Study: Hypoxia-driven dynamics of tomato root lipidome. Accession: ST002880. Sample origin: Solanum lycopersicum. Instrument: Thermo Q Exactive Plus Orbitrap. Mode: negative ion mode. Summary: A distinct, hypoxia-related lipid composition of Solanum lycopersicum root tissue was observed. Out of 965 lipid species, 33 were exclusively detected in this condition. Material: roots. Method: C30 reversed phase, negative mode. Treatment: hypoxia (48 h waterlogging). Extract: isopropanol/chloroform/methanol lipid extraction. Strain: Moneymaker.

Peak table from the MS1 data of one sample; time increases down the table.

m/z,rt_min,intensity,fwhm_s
100.9245,2.24,4.2e5,10
117.9177,2.24,3.0e5,5
571.2890,2.24,1.9e5,15
148.9177,2.24,1.4e5,342
151.9878,2.24,6.7e4,130
196.9211,2.25,1.2e5,344
144.9167,2.25,8.9e4,21
115.9597,2.25,7.8e4,3
117.9350,2.28,3.7e5,31
144.8655,2.28,7.3e4,10
115.8793,2.28,6.5e4,3
144.9783,2.30,6.6e4,5
115.9594,2.30,6.4e4,5
100.9245,2.31,3.8e5,2
231.9314,2.31,1.8e5,54
180.9726,2.31,1.4e5,137
146.9375,2.31,7.9e4,22
119.9236,2.31,7.4e4,2
117.9177,2.34,3.0e5,8
190.9275,2.35,3.7e5,47
225.8969,2.35,7.1e4,4
142.9278,2.38,5.8e5,17
131.9144,2.38,3.7e5,4
100.9245,2.39,3.8e5,5
115.9151,2.44,7.6e4,11
117.9177,2.44,2.7e5,5
144.8663,2.44,6.9e4,11
115.8792,2.44,6.8e4,12
113.9249,2.45,4.8e5,3
100.9245,2.45,3.6e5,5
144.9168,2.46,8.3e4,23
115.9152,2.46,7.5e4,8
112.9802,2.46,6.8e4,11
339.2000,2.47,2.3e5,41
319.2313,2.47,1.5e5,24
101.9400,2.48,2.7e5,19
433.2360,2.48,6.5e4,51
131.9144,2.49,3.7e5,5
483.2730,2.50,8.2e4,35
113.9249,2.53,4.8e5,5
210.9160,2.54,6.2e4,98
117.9177,2.55,2.7e5,3
113.0233,2.55,9.0e4,4
115.9598,2.55,6.4e4,8
144.9788,2.55,6.4e4,9
337.2057,2.56,7.4e4,14
113.9249,2.58,5.1e5,3
100.9245,2.58,3.7e5,4
112.9449,2.58,7.0e4,5
112.9804,2.58,6.8e4,18
144.8650,2.58,6.2e4,5
131.9144,2.60,3.4e5,6
299.0956,2.60,1.1e5,19
344.0933,2.61,2.8e5,21
585.3047,2.61,8.5e4,20
328.0985,2.62,1.0e5,12
142.9278,2.63,5.4e5,3
117.9177,2.63,2.9e5,5
115.9153,2.65,7.2e4,13
112.9802,2.66,6.8e4,10
112.9446,2.66,6.1e4,2
171.9308,2.66,7.5e4,54
142.9278,2.67,5.7e5,4
541.3342,2.67,5.2e5,26
100.9245,2.67,4.0e5,20
117.9177,2.67,2.9e5,5
342.8550,2.67,2.1e5,58
241.9134,2.67,1.9e5,78
566.3463,2.67,1.5e5,29
171.9460,2.67,1.5e5,77
174.9254,2.67,1.4e5,96
121.0281,2.67,1.3e5,18
206.9721,2.67,1.2e5,98
129.9351,2.67,8.8e4,45
112.9803,2.67,7.8e4,19
165.8935,2.67,6.3e4,68
144.8665,2.68,7.3e4,11
112.9457,2.68,7.3e4,7
115.8794,2.68,6.8e4,9
117.9350,2.70,4.2e5,7
113.9249,2.71,5.1e5,9
114.9327,2.71,3.1e5,79
194.9292,2.71,1.0e5,370
131.9144,2.74,3.9e5,8
190.9275,2.74,2.2e5,67
115.8793,2.76,6.5e4,5
142.9278,2.77,5.7e5,4
117.9177,2.77,3.1e5,6
144.9165,2.77,8.0e4,33
115.9152,2.77,7.3e4,12
436.1195,2.77,6.6e4,12
113.0238,2.78,7.2e4,3
113.9249,2.79,5.0e5,5
113.0228,2.79,9.9e4,5
131.9143,2.80,3.9e5,3
115.9592,2.80,7.4e4,4
113.9875,2.81,2.6e5,51
115.9155,2.81,7.3e4,12
117.9350,2.82,4.1e5,7
130.9277,2.82,1.8e5,31
102.9305,2.82,7.6e4,26
478.2939,2.84,9.4e4,19
146.9375,2.84,7.3e4,39
131.9144,2.85,4.1e5,4
101.9400,2.85,2.7e5,8
117.9177,2.86,3.1e5,6
115.8789,2.86,7.3e4,14
112.9450,2.86,7.2e4,6
113.9249,2.87,5.2e5,15
130.9277,2.87,1.9e5,3
115.9153,2.89,8.3e4,11
115.9595,2.89,6.8e4,8
144.9169,2.90,8.8e4,22
572.3841,2.92,1.0e5,18
113.9875,2.93,2.0e5,13
100.9245,2.95,3.5e5,4
115.8799,2.99,6.4e4,6
131.9144,3.00,3.7e5,4
101.9400,3.00,3.0e5,14
146.9207,3.00,2.9e5,125
134.8934,3.00,2.5e5,17
444.1246,3.00,1.0e5,18
115.9153,3.00,8.4e4,19
144.8652,3.00,7.7e4,7
112.9801,3.00,7.2e4,10
117.9177,3.01,3.0e5,9
131.9144,3.05,4.2e5,7
113.0229,3.05,8.8e4,9
144.9170,3.05,8.0e4,14
144.9780,3.05,7.7e4,6
115.9592,3.05,7.6e4,8
117.9177,3.06,3.1e5,7
484.3316,3.06,1.7e5,23
148.9379,3.06,8.0e4,34
295.2279,3.09,4.3e5,24
117.9350,3.09,3.8e5,9
142.9278,3.10,5.8e5,9
144.9167,3.12,8.3e4,9
524.2992,3.14,6.2e4,12
117.9350,3.15,4.1e5,10
100.9245,3.15,3.8e5,8
144.8660,3.16,7.0e4,2
134.8934,3.18,2.6e5,11
113.9249,3.18,4.6e5,4
113.0226,3.18,6.5e4,2
117.9177,3.19,2.7e5,6
113.9875,3.19,1.9e5,20
115.8795,3.19,6.3e4,2
113.0230,3.20,6.8e4,5
142.9278,3.21,5.6e5,11
101.9400,3.21,2.4e5,11
121.0281,3.21,1.2e5,23
257.9085,3.22,4.3e5,95
100.9245,3.22,3.8e5,7
265.1810,3.25,4.9e5,17
131.9144,3.25,3.6e5,4
134.8934,3.25,3.1e5,9
145.0495,3.25,1.9e5,174
163.8964,3.25,1.8e5,95
179.8914,3.27,1.2e5,46
148.9378,3.31,6.0e4,4
121.0281,3.33,1.1e5,7
144.9790,3.33,6.4e4,6
100.9245,3.33,3.5e5,4
131.9144,3.33,3.4e5,4
113.9249,3.34,4.4e5,3
144.8659,3.36,6.1e4,4
100.9245,3.39,3.6e5,2
117.9350,3.40,4.0e5,9
115.9158,3.40,6.4e4,3
144.9795,3.40,6.1e4,8
142.9279,3.41,5.0e5,3
131.9144,3.41,3.6e5,3
117.9177,3.41,3.1e5,10
144.9162,3.41,9.1e4,20
115.9152,3.41,8.2e4,12
144.8652,3.42,6.7e4,2
115.8785,3.42,6.3e4,2
131.9144,3.45,3.5e5,2
130.9277,3.45,1.9e5,31
115.8796,3.45,6.6e4,6
142.9278,3.46,5.6e5,3
113.9249,3.46,4.7e5,9
144.8661,3.46,6.2e4,8
115.9151,3.49,7.2e4,10
113.9249,3.52,5.2e5,3
117.9177,3.52,2.6e5,2
117.9350,3.53,3.7e5,7
115.9598,3.53,7.0e4,10
112.9801,3.53,8.0e4,8
536.1175,3.53,8.0e4,24
144.9165,3.53,7.1e4,8
113.0229,3.54,1.0e5,6
130.9277,3.56,1.7e5,5
112.9448,3.58,7.1e4,4
439.1377,3.60,7.5e4,11
130.9277,3.61,1.5e5,2
115.8786,3.61,6.1e4,11
100.9245,3.62,3.1e5,3
112.9805,3.62,8.2e4,15
